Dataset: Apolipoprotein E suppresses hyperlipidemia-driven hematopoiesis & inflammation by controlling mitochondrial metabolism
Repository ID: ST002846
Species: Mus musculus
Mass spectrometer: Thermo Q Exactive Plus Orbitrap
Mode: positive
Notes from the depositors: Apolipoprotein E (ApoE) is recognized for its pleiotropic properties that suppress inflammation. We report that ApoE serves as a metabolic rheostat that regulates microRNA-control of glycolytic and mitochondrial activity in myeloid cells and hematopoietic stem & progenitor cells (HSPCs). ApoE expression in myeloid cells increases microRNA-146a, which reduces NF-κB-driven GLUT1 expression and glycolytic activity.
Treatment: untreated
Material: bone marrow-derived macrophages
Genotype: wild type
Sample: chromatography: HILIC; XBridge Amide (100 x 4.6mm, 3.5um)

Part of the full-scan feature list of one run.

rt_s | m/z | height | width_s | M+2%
631 | 490.646 | 6.3e5 | 10 | -
631 | 807.563 | 6.1e5 | 13 | -
631 | 769.004 | 4.2e5 | 16 | -
633 | 327.960 | 2.1e5 | 13 | -
634 | 146.117 | 1.4e6 | 15 | -
634 | 742.522 | 9.1e5 | 10 | -
634 | 280.998 | 7.6e5 | 10 | -
634 | 200.041 | 5.9e5 | 20 | -
634 | 252.968 | 5.3e5 | 7 | -
634 | 198.996 | 5.2e5 | 10 | -
634 | 416.973 | 4.4e5 | 7 | -
634 | 168.099 | 4.0e5 | 10 | -
634 | 148.982 | 3.8e5 | 7 | -
634 | 738.968 | 3.0e5 | 42 | -
634 | 368.973 | 1.8e5 | 15 | -
636 | 758.999 | 1.3e6 | 8 | -
636 | 232.017 | 1.3e6 | 16 | -
636 | 678.003 | 1.1e6 | 8 | -
636 | 396.023 | 1.1e6 | 16 | -
636 | 719.007 | 7.8e5 | 7 | -
636 | 146.015 | 7.8e5 | 11 | -
636 | 204.024 | 7.7e5 | 7 | -
636 | 841.002 | 7.6e5 | 10 | -
636 | 177.014 | 6.9e5 | 11 | -
636 | 642.031 | 6.7e5 | 15 | -
636 | 63.998 | 6.2e5 | 15 | -
636 | 363.001 | 6.1e5 | 10 | -
636 | 146.013 | 5.5e5 | 26 | -
636 | 445.004 | 4.1e5 | 8 | -
636 | 187.017 | 3.4e5 | 16 | -
636 | 104.999 | 2.8e5 | 33 | -
636 | 160.034 | 2.2e5 | 18 | -
636 | 145.956 | 2.1e5 | 59 | -
636 | 171.149 | 1.8e5 | 28 | -
636 | 432.684 | 1.6e5 | 10 | -
638 | 676.996 | 1.4e6 | 11 | -
638 | 637.003 | 8.6e5 | 10 | -
638 | 560.029 | 7.1e5 | 18 | -
638 | 801.009 | 6.1e5 | 8 | -
638 | 178.059 | 4.8e5 | 20 | -
